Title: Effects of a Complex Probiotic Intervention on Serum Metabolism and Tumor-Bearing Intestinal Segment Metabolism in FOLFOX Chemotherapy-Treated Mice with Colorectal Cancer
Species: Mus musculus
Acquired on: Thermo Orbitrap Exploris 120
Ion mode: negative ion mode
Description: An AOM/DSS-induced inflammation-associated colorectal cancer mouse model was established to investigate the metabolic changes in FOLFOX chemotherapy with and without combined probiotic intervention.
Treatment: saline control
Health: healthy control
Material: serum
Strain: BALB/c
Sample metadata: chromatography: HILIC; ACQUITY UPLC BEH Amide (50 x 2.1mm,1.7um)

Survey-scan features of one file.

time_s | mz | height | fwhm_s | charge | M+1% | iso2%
157 | 152.995 | 1.5e6 | 2 | 1 | 4 | -
157 | 344.134 | 1.2e6 | 4 | 1 | 15 | 2
157 | 189.066 | 1.0e6 | 5 | 1 | 10 | -
157 | 283.077 | 8.0e5 | 5 | 1 | 8 | -
157 | 252.062 | 4.0e5 | 6 | - | - | -
157 | 307.083 | 3.6e5 | 4 | 1 | 13 | -
157 | 366.202 | 3.4e5 | 3 | - | - | -
157 | 369.177 | 3.4e5 | 3 | - | - | -
157 | 285.085 | 2.7e5 | 4 | - | - | -
157 | 383.145 | 2.4e5 | 3 | - | - | -
157 | 288.059 | 2.3e5 | 4 | - | - | -
157 | 293.207 | 1.7e5 | 3 | - | - | -
157 | 87.020 | 1.6e5 | 5 | - | - | -
157 | 385.160 | 1.4e5 | 3 | - | - | -
157 | 319.090 | 1.4e5 | 3 | - | - | -
157 | 191.019 | 1.4e5 | 7 | - | - | -
157 | 342.158 | 1.2e5 | 3 | - | - | -
157 | 175.097 | 1.0e5 | 3 | - | - | -
157 | 158.082 | 9.6e4 | 4 | - | - | -
157 | 306.087 | 9.0e4 | 3 | - | - | -
157 | 217.061 | 8.9e4 | 5 | - | - | -
157 | 228.063 | 8.4e4 | 4 | - | - | -
157 | 299.098 | 8.4e4 | 4 | - | - | -
157 | 301.058 | 8.3e4 | 5 | - | - | -
157 | 241.038 | 7.6e4 | 4 | - | - | -
157 | 398.122 | 7.6e4 | 22 | - | - | -
157 | 225.064 | 7.4e4 | 5 | - | - | -
157 | 304.033 | 7.3e4 | 4 | - | - | -
157 | 261.040 | 6.3e4 | 4 | - | - | -
157 | 174.076 | 6.1e4 | 3 | - | - | -
157 | 278.087 | 6.1e4 | 9 | - | - | -
157 | 361.070 | 5.8e4 | 4 | - | - | -
157 | 113.035 | 4.7e4 | 5 | - | - | -
157 | 337.093 | 4.6e4 | 5 | - | - | -
157 | 374.144 | 3.7e4 | 4 | - | - | -
157 | 156.066 | 3.4e4 | 3 | - | - | -
157 | 188.092 | 3.2e4 | 6 | - | - | -
157 | 262.092 | 3.1e4 | 5 | - | - | -
157 | 291.050 | 3.0e4 | 7 | - | - | -
157 | 235.120 | 2.7e4 | 18 | - | - | -
157 | 163.024 | 2.5e4 | 5 | - | - | -
157 | 279.252 | 2.4e4 | 29 | - | - | -
157 | 225.185 | 2.3e4 | 12 | - | - | -
157 | 125.035 | 2.3e4 | 17 | - | - | -
157 | 159.029 | 2.2e4 | 12 | - | - | -
157 | 138.987 | 2.1e4 | 27 | - | - | -
157 | 142.998 | 2.0e4 | 6 | - | - | -
157 | 193.025 | 1.8e4 | 10 | - | - | -
158 | 215.032 | 1.7e6 | 5 | - | - | -
158 | 131.090 | 1.1e6 | 4 | 1 | 6 | -
158 | 217.029 | 5.8e5 | 5 | 1 | 8 | -
158 | 288.075 | 2.5e5 | 5 | - | - | -
158 | 256.058 | 2.3e5 | 4 | 1 | 17 | 33
158 | 212.090 | 2.1e5 | 4 | - | - | -
158 | 310.150 | 1.7e5 | 4 | - | - | -
158 | 214.108 | 1.4e5 | 6 | - | - | -
158 | 333.058 | 1.3e5 | 3 | - | - | -
158 | 237.973 | 1.0e5 | 3 | - | - | -
158 | 200.092 | 9.6e4 | 5 | - | - | -
158 | 291.094 | 9.1e4 | 5 | - | - | -
158 | 232.064 | 8.7e4 | 6 | - | - | -
158 | 272.098 | 8.5e4 | 5 | - | - | -
158 | 234.998 | 6.9e4 | 3 | - | - | -
158 | 379.067 | 5.1e4 | 3 | - | - | -
158 | 300.066 | 5.0e4 | 10 | - | - | -
158 | 208.028 | 4.7e4 | 8 | - | - | -
158 | 154.062 | 4.2e4 | 6 | - | - | -
158 | 244.082 | 3.9e4 | 10 | - | - | -
158 | 381.083 | 3.9e4 | 4 | - | - | -
158 | 205.028 | 3.3e4 | 10 | - | - | -
158 | 197.118 | 3.2e4 | 16 | - | - | -
158 | 158.045 | 2.7e4 | 8 | - | - | -
158 | 173.047 | 2.7e4 | 4 | - | - | -
158 | 313.077 | 2.6e4 | 5 | - | - | -
158 | 173.104 | 2.1e4 | 10 | - | - | -
158 | 177.030 | 1.9e4 | 8 | - | - | -
159 | 366.108 | 1.2e6 | 5 | - | - | -
159 | 109.040 | 3.5e5 | 8 | - | - | -
159 | 159.040 | 1.4e5 | 7 | - | - | -
159 | 165.033 | 1.0e5 | 3 | - | - | -
159 | 313.169 | 8.2e4 | 4 | - | - | -
159 | 154.036 | 7.1e4 | 8 | - | - | -
159 | 410.147 | 6.9e4 | 3 | - | - | -
159 | 481.235 | 6.4e4 | 10 | 1 | 35 | -
159 | 263.057 | 6.0e4 | 5 | - | - | -
159 | 255.080 | 5.7e4 | 3 | - | - | -
159 | 185.012 | 5.1e4 | 3 | - | - | -
159 | 179.038 | 5.0e4 | 15 | - | - | -
159 | 439.192 | 4.3e4 | 4 | - | - | -
159 | 267.123 | 4.0e4 | 3 | - | - | -
159 | 382.115 | 3.6e4 | 4 | - | - | -
159 | 364.092 | 3.5e4 | 3 | - | - | -
159 | 72.993 | 3.3e4 | 3 | - | - | -
159 | 455.219 | 3.3e4 | 8 | - | - | -
159 | 253.946 | 3.0e4 | 3 | - | - | -
159 | 306.048 | 2.9e4 | 7 | - | - | -
159 | 186.076 | 2.9e4 | 5 | - | - | -
159 | 221.800 | 2.4e4 | 6 | - | - | -
159 | 190.025 | 1.9e4 | 8 | - | - | -
159 | 281.098 | 1.1e6 | 3 | 1 | 10 | -
159 | 398.165 | 7.0e5 | 3 | - | - | -
159 | 176.092 | 4.9e5 | 3 | - | - | -
159 | 193.035 | 2.9e5 | 5 | - | - | -
159 | 437.213 | 2.7e5 | 3 | - | - | -
159 | 397.114 | 2.5e5 | 5 | - | - | -
159 | 303.080 | 2.3e5 | 3 | - | - | -
159 | 283.029 | 2.0e5 | 4 | - | - | -
159 | 406.151 | 1.9e5 | 3 | - | - | -
159 | 322.076 | 1.8e5 | 3 | - | - | -
159 | 428.176 | 1.4e5 | 3 | - | - | -
159 | 365.088 | 1.1e5 | 5 | - | - | -
159 | 207.077 | 9.0e4 | 3 | - | - | -
159 | 254.079 | 9.0e4 | 3 | - | - | -
159 | 190.050 | 7.5e4 | 3 | - | - | -
159 | 267.082 | 7.5e4 | 4 | - | - | -
159 | 251.078 | 7.1e4 | 8 | - | - | -
159 | 396.118 | 7.0e4 | 5 | - | - | -
159 | 282.032 | 6.5e4 | 3 | - | - | -
159 | 235.083 | 6.3e4 | 5 | - | - | -
159 | 209.066 | 6.3e4 | 6 | - | - | -
159 | 359.119 | 6.2e4 | 4 | - | - | -
159 | 473.238 | 5.8e4 | 5 | - | - | -
159 | 321.080 | 5.8e4 | 3 | - | - | -
159 | 195.050 | 5.7e4 | 5 | - | - | -
159 | 199.058 | 5.4e4 | 8 | - | - | -
159 | 324.092 | 4.6e4 | 4 | - | - | -
159 | 253.056 | 3.9e4 | 3 | - | - | -
159 | 253.065 | 3.5e4 | 5 | - | - | -
159 | 325.076 | 3.1e4 | 10 | - | - | -
159 | 335.078 | 3.0e4 | 5 | - | - | -
159 | 185.149 | 3.0e4 | 3 | - | - | -
159 | 157.025 | 2.7e4 | 5 | - | - | -
159 | 213.185 | 2.5e4 | 6 | - | - | -
159 | 279.212 | 2.2e4 | 7 | - | - | -
160 | 457.235 | 2.7e5 | 10 | 1 | 26 | -
160 | 128.071 | 1.9e5 | 3 | - | - | -
160 | 635.282 | 1.7e5 | 3 | - | - | -
160 | 219.977 | 8.2e4 | 6 | - | - | -
160 | 143.991 | 7.6e4 | 10 | - | - | -
160 | 431.219 | 4.7e4 | 10 | - | - | -
160 | 236.970 | 4.5e4 | 25 | - | - | -
160 | 255.250 | 3.9e4 | 33 | - | - | -
160 | 116.972 | 3.4e4 | 13 | - | - | -
160 | 157.086 | 2.9e4 | 7 | - | - | -
160 | 342.137 | 2.3e4 | 3 | - | - | -
160 | 218.998 | 2.0e4 | 8 | - | - | -
160 | 279.159 | 2.0e4 | 4 | - | - | -
161 | 245.042 | 1.6e5 | 6 | - | - | -
161 | 336.134 | 1.1e5 | 3 | - | - | -
161 | 234.975 | 1.1e5 | 45 | - | - | -
161 | 146.045 | 7.8e4 | 5 | - | - | -
161 | 247.039 | 5.5e4 | 8 | - | - | -
161 | 303.070 | 5.5e4 | 2 | - | - | -
161 | 435.252 | 4.5e4 | 9 | - | - | -
161 | 222.951 | 3.8e4 | 4 | - | - | -
161 | 289.079 | 3.4e4 | 10 | - | - | -
161 | 236.004 | 2.9e4 | 5 | - | - | -
161 | 272.061 | 6.3e5 | 6 | 1 | 8 | -
161 | 402.088 | 7.1e4 | 9 | - | - | -
161 | 301.980 | 2.3e4 | 4 | - | - | -
161 | 149.944 | 1.7e4 | 4 | - | - | -
162 | 311.222 | 5.6e4 | 4 | - | - | -
162 | 229.007 | 3.9e4 | 11 | - | - | -
162 | 342.086 | 2.8e4 | 6 | - | - | -
162 | 356.171 | 2.7e4 | 4 | - | - | -
162 | 147.962 | 2.6e4 | 5 | - | - | -
162 | 156.066 | 1.9e4 | 3 | - | - | -
163 | 433.235 | 4.4e5 | 13 | 1 | 25 | -
163 | 299.072 | 2.3e5 | 5 | 1 | 10 | -
163 | 148.970 | 5.0e4 | 4 | - | - | -
163 | 370.078 | 4.7e4 | 10 | - | - | -
163 | 348.042 | 2.2e4 | 4 | - | - | -
163 | 109.040 | 2.7e5 | 8 | - | - | -
163 | 409.235 | 1.0e5 | 10 | 1 | 23 | -
163 | 235.953 | 3.4e4 | 3 | - | - | -
163 | 330.137 | 3.3e4 | 3 | - | - | -
163 | 239.128 | 2.2e4 | 4 | - | - | -
163 | 167.931 | 2.1e4 | 3 | - | - | -
164 | 225.926 | 4.8e4 | 4 | - | - | -
164 | 351.985 | 4.1e4 | 3 | - | - | -
164 | 194.905 | 4.0e4 | 4 | - | - | -
165 | 209.948 | 8.3e5 | 4 | 1 | 11 | 13
165 | 267.009 | 7.9e5 | 4 | 1 | 5 | -
165 | 403.026 | 6.1e5 | 3 | - | - | -
165 | 608.046 | 4.0e5 | 3 | - | - | -
165 | 592.073 | 3.8e5 | 3 | - | - | -
165 | 488.003 | 3.5e5 | 3 | - | - | -
165 | 472.029 | 3.3e5 | 3 | - | - | -
165 | 282.983 | 1.2e5 | 4 | - | - | -
165 | 134.894 | 1.2e5 | 4 | - | - | -
165 | 624.021 | 1.1e5 | 3 | - | - | -
165 | 342.994 | 5.5e4 | 3 | - | - | -
165 | 409.034 | 4.8e4 | 3 | - | - | -
165 | 411.093 | 3.2e4 | 3 | - | - | -
165 | 224.004 | 3.0e4 | 4 | - | - | -
166 | 165.005 | 1.5e6 | 4 | 1 | 5 | -
166 | 369.120 | 1.4e6 | 3 | 1 | 13 | -
166 | 113.024 | 1.3e6 | 2 | - | - | -
166 | 387.052 | 1.1e6 | 3 | 1 | 12 | -
166 | 116.035 | 7.2e5 | 3 | - | - | -
166 | 143.034 | 6.7e5 | 2 | - | - | -
166 | 244.066 | 5.8e5 | 3 | - | - | -
166 | 217.047 | 5.6e5 | 3 | - | - | -
166 | 71.014 | 5.5e5 | 3 | - | - | -
166 | 368.123 | 3.9e5 | 3 | - | - | -
166 | 277.073 | 2.6e5 | 3 | - | - | -
166 | 340.020 | 2.2e5 | 4 | - | - | -
166 | 87.008 | 1.8e5 | 3 | - | - | -
166 | 85.029 | 1.8e5 | 2 | - | - | -
166 | 259.012 | 1.7e5 | 4 | - | - | -
166 | 278.980 | 1.5e5 | 3 | - | - | -
166 | 397.114 | 1.3e5 | 3 | - | - | -
166 | 463.038 | 9.3e4 | 3 | - | - | -
166 | 74.024 | 8.5e4 | 3 | - | - | -
166 | 469.055 | 7.6e4 | 3 | - | - | -
166 | 276.076 | 7.3e4 | 5 | - | - | -
166 | 425.009 | 7.0e4 | 3 | - | - | -
166 | 239.990 | 6.7e4 | 3 | - | - | -
166 | 545.040 | 6.3e4 | 3 | - | - | -
166 | 485.029 | 6.0e4 | 3 | - | - | -
166 | 445.010 | 4.7e4 | 3 | - | - | -
166 | 181.071 | 1.2e6 | 5 | 1 | 7 | -
166 | 98.024 | 7.8e5 | 11 | - | - | -
166 | 229.118 | 3.3e5 | 3 | - | - | -
166 | 188.082 | 1.9e5 | 13 | - | - | -
166 | 219.045 | 1.7e5 | 3 | - | - | -
166 | 422.023 | 1.3e5 | 5 | - | - | -
166 | 259.129 | 1.2e5 | 3 | - | - | -
166 | 83.013 | 9.9e4 | 2 | - | - | -
166 | 144.066 | 8.7e4 | 3 | - | - | -
166 | 572.125 | 8.2e4 | 3 | - | - | -
166 | 253.092 | 3.2e4 | 6 | - | - | -
166 | 279.929 | 2.9e4 | 3 | - | - | -
167 | 179.020 | 5.7e5 | 3 | - | - | -
167 | 125.024 | 4.3e5 | 2 | - | - | -
167 | 73.029 | 3.2e5 | 3 | - | - | -
167 | 264.034 | 2.1e5 | 5 | - | - | -
167 | 296.098 | 2.0e5 | 3 | - | - | -
167 | 322.113 | 1.4e5 | 3 | - | - | -
167 | 142.050 | 1.4e5 | 4 | - | - | -
167 | 122.975 | 1.1e5 | 14 | - | - | -
167 | 383.993 | 1.1e5 | 3 | - | - | -
167 | 339.091 | 1.0e5 | 5 | - | - | -
167 | 192.029 | 9.2e4 | 5 | - | - | -
167 | 298.069 | 7.2e4 | 6 | - | - | -
167 | 504.025 | 5.3e4 | 4 | - | - | -
167 | 286.016 | 5.2e4 | 3 | - | - | -
168 | 310.150 | 1.4e6 | 5 | 1 | 14 | -
168 | 278.087 | 6.7e5 | 5 | 1 | 13 | -
168 | 96.020 | 6.6e5 | 5 | - | - | -
168 | 183.028 | 6.0e5 | 5 | - | - | -
168 | 283.097 | 5.6e5 | 5 | - | - | -
168 | 183.015 | 5.0e5 | 6 | - | - | -
168 | 243.098 | 4.5e5 | 3 | - | - | -
168 | 130.050 | 3.9e5 | 3 | - | - | -
168 | 218.005 | 2.9e5 | 9 | - | - | -
168 | 310.113 | 2.6e5 | 3 | - | - | -
168 | 172.061 | 2.0e5 | 5 | - | - | -
168 | 89.027 | 2.0e5 | 5 | - | - | -
168 | 82.954 | 1.4e5 | 13 | - | - | -
168 | 282.100 | 1.3e5 | 5 | - | - | -
168 | 208.028 | 1.2e5 | 7 | - | - | -
168 | 159.040 | 1.2e5 | 8 | - | - | -
168 | 88.040 | 1.1e5 | 19 | - | - | -
168 | 154.036 | 9.3e4 | 5 | - | - | -
168 | 226.057 | 8.9e4 | 3 | - | - | -
168 | 349.124 | 8.2e4 | 5 | - | - | -
168 | 297.082 | 8.2e4 | 5 | - | - | -
168 | 352.124 | 6.6e4 | 4 | - | - | -
168 | 122.024 | 6.4e4 | 5 | - | - | -
168 | 111.031 | 6.3e4 | 3 | - | - | -
168 | 218.998 | 6.0e4 | 4 | - | - | -
168 | 191.055 | 6.0e4 | 6 | - | - | -
168 | 140.023 | 5.2e4 | 5 | - | - | -
168 | 260.979 | 4.9e4 | 6 | - | - | -
168 | 282.032 | 4.7e4 | 7 | - | - | -
168 | 546.171 | 1.4e6 | 5 | - | - | -
168 | 285.070 | 5.6e5 | 3 | - | - | -
168 | 87.020 | 5.4e5 | 4 | - | - | -
168 | 129.030 | 5.2e5 | 5 | - | - | -
168 | 179.065 | 4.3e5 | 10 | - | - | -
168 | 117.019 | 3.8e5 | 7 | - | - | -
168 | 473.238 | 3.8e5 | 5 | 1 | 25 | -
168 | 253.055 | 3.7e5 | 5 | - | - | -
168 | 285.100 | 3.6e5 | 6 | - | - | -
168 | 383.145 | 3.6e5 | 4 | - | - | -
168 | 179.064 | 3.3e5 | 5 | - | - | -
168 | 156.052 | 2.6e5 | 4 | - | - | -
168 | 89.020 | 2.4e5 | 10 | - | - | -
168 | 311.060 | 2.3e5 | 5 | - | - | -
168 | 72.993 | 2.2e5 | 5 | - | - | -
168 | 255.071 | 2.2e5 | 7 | - | - | -
168 | 155.046 | 2.0e5 | 11 | - | - | -
168 | 313.169 | 1.9e5 | 4 | - | - | -
168 | 169.061 | 1.9e5 | 11 | - | - | -
168 | 199.072 | 1.9e5 | 11 | - | - | -
168 | 179.069 | 1.8e5 | 11 | - | - | -
168 | 459.295 | 1.7e5 | 5 | - | - | -
168 | 196.061 | 1.6e5 | 3 | - | - | -
168 | 362.094 | 1.6e5 | 4 | - | - | -
168 | 229.144 | 1.5e5 | 4 | - | - | -
168 | 282.082 | 1.5e5 | 4 | - | - | -
168 | 463.091 | 1.5e5 | 5 | - | - | -
168 | 299.097 | 1.5e5 | 5 | - | - | -
168 | 127.023 | 1.4e5 | 6 | - | - | -
168 | 86.024 | 1.3e5 | 5 | - | - | -
168 | 321.079 | 1.3e5 | 5 | - | - | -
168 | 222.061 | 1.3e5 | 6 | - | - | -
168 | 174.992 | 1.3e5 | 9 | - | - | -
168 | 223.019 | 1.3e5 | 5 | - | - | -
168 | 200.092 | 1.2e5 | 5 | - | - | -
168 | 463.326 | 1.2e5 | 3 | - | - | -
168 | 229.002 | 1.2e5 | 3 | - | - | -
168 | 81.034 | 1.2e5 | 11 | - | - | -
168 | 267.071 | 1.2e5 | 5 | - | - | -
168 | 134.865 | 1.1e5 | 7 | - | - | -
168 | 102.019 | 1.1e5 | 5 | - | - | -
168 | 461.310 | 1.0e5 | 4 | - | - | -
168 | 220.995 | 1.0e5 | 17 | - | - | -
168 | 422.114 | 1.0e5 | 5 | - | - | -
168 | 218.093 | 9.9e4 | 5 | - | - | -
168 | 153.016 | 9.9e4 | 4 | - | - | -
168 | 238.993 | 9.1e4 | 4 | - | - | -
168 | 133.014 | 9.0e4 | 11 | - | - | -
168 | 387.139 | 9.0e4 | 3 | - | - | -
168 | 452.081 | 8.4e4 | 6 | - | - | -
168 | 249.024 | 8.3e4 | 5 | - | - | -
168 | 516.197 | 8.0e4 | 3 | - | - | -
168 | 335.133 | 7.1e4 | 4 | - | - | -
168 | 154.062 | 7.1e4 | 3 | - | - | -
168 | 281.258 | 6.7e4 | 7 | - | - | -
168 | 265.068 | 6.7e4 | 3 | - | - | -
168 | 258.981 | 6.3e4 | 6 | - | - | -
168 | 201.037 | 6.0e4 | 4 | - | - | -
168 | 228.160 | 5.8e4 | 5 | - | - | -
168 | 186.076 | 5.5e4 | 5 | - | - | -
168 | 495.033 | 5.5e4 | 5 | - | - | -
168 | 73.018 | 5.2e4 | 3 | - | - | -
168 | 280.008 | 4.3e4 | 5 | - | - | -
169 | 95.013 | 1.3e6 | 8 | 1 | 8 | -
169 | 267.082 | 7.6e5 | 4 | - | - | -
169 | 324.092 | 6.5e5 | 11 | - | - | -
169 | 193.035 | 6.4e5 | 11 | 1 | 9 | -
169 | 309.092 | 5.2e5 | 4 | - | - | -
169 | 268.066 | 4.2e5 | 5 | - | - | -
169 | 299.005 | 3.4e5 | 5 | - | - | -
169 | 325.160 | 3.3e5 | 4 | - | - | -
169 | 367.135 | 3.2e5 | 5 | - | - | -
169 | 225.061 | 2.9e5 | 10 | - | - | -
169 | 281.087 | 2.8e5 | 6 | - | - | -
169 | 99.008 | 2.8e5 | 9 | - | - | -
169 | 283.028 | 2.6e5 | 6 | - | - | -
169 | 88.004 | 2.5e5 | 4 | - | - | -
169 | 401.074 | 2.4e5 | 3 | - | - | -
169 | 89.028 | 2.3e5 | 5 | - | - | -
169 | 130.998 | 2.3e5 | 5 | - | - | -
169 | 89.020 | 2.0e5 | 9 | - | - | -
169 | 381.007 | 1.9e5 | 5 | - | - | -
169 | 75.008 | 1.9e5 | 19 | - | - | -
169 | 385.114 | 1.6e5 | 6 | - | - | -
169 | 236.104 | 1.4e5 | 5 | - | - | -
169 | 101.029 | 1.4e5 | 3 | - | - | -
169 | 243.047 | 1.2e5 | 11 | - | - | -
169 | 142.020 | 1.2e5 | 35 | - | - | -
169 | 293.048 | 1.1e5 | 10 | - | - | -
169 | 86.032 | 1.1e5 | 9 | - | - | -
169 | 243.134 | 1.1e5 | 3 | - | - | -
169 | 294.178 | 1.0e5 | 6 | - | - | -
169 | 320.985 | 9.7e4 | 4 | - | - | -
169 | 112.015 | 9.7e4 | 5 | - | - | -
169 | 396.981 | 9.1e4 | 5 | - | - | -
169 | 306.086 | 9.1e4 | 3 | - | - | -
169 | 449.107 | 8.3e4 | 5 | - | - | -
169 | 161.009 | 8.1e4 | 5 | - | - | -
169 | 163.024 | 7.4e4 | 7 | - | - | -
169 | 145.098 | 7.2e4 | 4 | - | - | -
169 | 305.022 | 7.0e4 | 3 | - | - | -
169 | 305.010 | 7.0e4 | 4 | - | - | -
169 | 135.030 | 6.9e4 | 7 | - | - | -
169 | 478.983 | 6.7e4 | 4 | - | - | -
169 | 158.988 | 6.0e4 | 6 | - | - | -
169 | 329.247 | 5.8e4 | 21 | - | - | -
169 | 110.024 | 5.7e4 | 5 | - | - | -
169 | 126.905 | 5.2e4 | 7 | - | - | -
170 | 82.029 | 4.1e5 | 11 | - | - | -
170 | 254.015 | 3.2e5 | 3 | - | - | -
170 | 307.083 | 3.1e5 | 5 | - | - | -
170 | 195.050 | 2.5e5 | 11 | - | - | -
170 | 333.006 | 2.5e5 | 3 | - | - | -
170 | 129.019 | 2.1e5 | 12 | - | - | -
170 | 219.077 | 2.0e5 | 4 | - | - | -
170 | 205.052 | 2.0e5 | 12 | - | - | -
170 | 235.973 | 1.9e5 | 34 | - | - | -
170 | 147.029 | 1.7e5 | 12 | - | - | -
170 | 261.058 | 1.1e5 | 4 | - | - | -
170 | 101.020 | 1.1e5 | 3 | - | - | -
170 | 337.053 | 1.1e5 | 5 | - | - | -
170 | 314.063 | 9.3e4 | 5 | - | - | -
170 | 277.032 | 8.4e4 | 4 | - | - | -
170 | 247.062 | 7.6e4 | 3 | - | - | -
